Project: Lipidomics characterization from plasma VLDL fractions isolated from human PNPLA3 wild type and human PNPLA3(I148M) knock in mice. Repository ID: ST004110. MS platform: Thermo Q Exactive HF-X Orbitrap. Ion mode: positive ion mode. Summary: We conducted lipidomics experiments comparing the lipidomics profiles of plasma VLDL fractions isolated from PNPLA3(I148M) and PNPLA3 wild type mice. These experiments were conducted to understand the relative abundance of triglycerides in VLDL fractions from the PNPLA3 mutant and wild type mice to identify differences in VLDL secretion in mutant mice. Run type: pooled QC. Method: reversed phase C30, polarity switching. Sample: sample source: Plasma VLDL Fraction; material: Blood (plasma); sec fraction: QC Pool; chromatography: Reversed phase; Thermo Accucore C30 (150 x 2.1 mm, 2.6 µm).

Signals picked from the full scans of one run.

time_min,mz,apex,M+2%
7.62,858.270,1.9e5,-
7.62,818.246,6.6e5,-
7.62,490.146,4.0e5,-
7.62,431.085,2.5e5,-
7.62,828.243,2.2e5,-
7.62,322.077,2.1e5,-
7.62,347.046,1.9e5,-
7.63,777.124,2.4e5,-
7.65,821.246,3.0e5,-
7.66,762.179,4.0e5,-
7.66,689.179,3.8e5,-
7.68,610.239,4.1e5,-
7.68,745.260,1.9e5,-
7.69,763.180,2.3e5,-
7.69,214.298,1.9e5,-
7.70,624.216,1.9e5,-
7.72,744.259,2.4e5,-
7.72,721.585,2.0e5,-
7.73,688.180,7.7e5,-
7.73,626.179,5.5e5,-
7.73,823.197,2.0e5,-
7.74,725.607,2.3e5,-
7.78,627.179,2.9e5,-
7.79,413.266,7.4e5,-
7.82,360.323,2.2e5,-
7.84,622.238,2.9e5,-
7.88,672.166,1.0e6,-
7.88,654.210,6.5e5,-
7.88,674.164,4.3e5,-
7.88,685.239,2.2e5,-
7.92,656.205,2.7e5,-
7.93,684.240,5.1e5,-
7.93,612.199,2.4e5,-
7.94,673.167,5.9e5,-
7.95,683.242,7.4e5,-
7.96,837.198,2.6e5,-
7.97,838.197,2.3e5,-
8.00,836.198,3.2e5,-
8.01,343.172,3.3e5,-
8.03,670.243,5.6e5,-
8.03,731.220,3.4e5,-
8.03,215.125,2.9e5,-
8.05,672.240,2.2e5,-
8.11,671.244,3.1e5,-
8.17,818.243,5.0e5,58
8.19,285.130,5.2e5,-
8.20,640.194,1.9e5,-
8.25,669.227,7.9e5,-
8.28,227.035,2.3e5,-
8.28,255.066,2.2e5,-
8.28,254.907,2.0e5,-
8.29,671.221,2.1e5,-
8.29,686.128,1.9e5,-
8.31,717.212,2.5e5,-
8.32,837.236,7.7e5,-
8.32,713.192,3.9e5,-
8.33,714.215,1.0e6,49
8.33,365.135,9.5e5,-
8.33,691.137,4.1e5,-
8.33,692.138,3.1e5,-
8.34,839.234,3.6e5,-
8.34,863.246,3.2e5,-
8.34,262.113,3.1e5,-
8.35,836.235,9.6e5,-
8.36,838.234,6.6e5,-
8.36,686.237,2.4e5,-
8.36,693.136,2.0e5,-
8.37,692.177,4.1e5,-
8.37,751.205,2.9e5,-
8.39,210.086,2.2e5,-
8.45,640.231,2.0e5,-
8.46,900.263,2.2e5,-
8.54,202.022,1.9e5,-
8.56,210.086,3.5e5,-
8.59,748.197,7.3e5,-
8.61,519.138,3.8e5,-
8.61,876.176,3.0e5,-
8.61,447.117,2.8e5,-
8.61,757.297,3.2e5,-
8.61,241.050,2.3e5,-
8.61,903.262,1.8e5,-
8.62,908.311,1.9e5,-
8.63,373.098,3.5e5,-
8.63,857.520,3.2e5,-
8.63,819.210,2.4e5,-
8.63,845.048,2.1e5,-
8.64,341.108,8.7e5,-
8.64,869.262,5.7e5,-
8.64,852.152,5.6e5,-
8.64,750.196,4.2e5,-
8.64,503.107,2.9e5,-
8.64,835.226,2.0e5,-
8.64,212.565,1.8e5,-
8.65,891.277,9.8e5,-
8.65,355.069,8.8e5,-
8.65,919.274,4.9e5,-
8.65,683.242,3.3e5,-
8.65,214.291,3.1e5,-
8.65,884.272,2.7e5,-
8.65,818.211,4.2e5,-
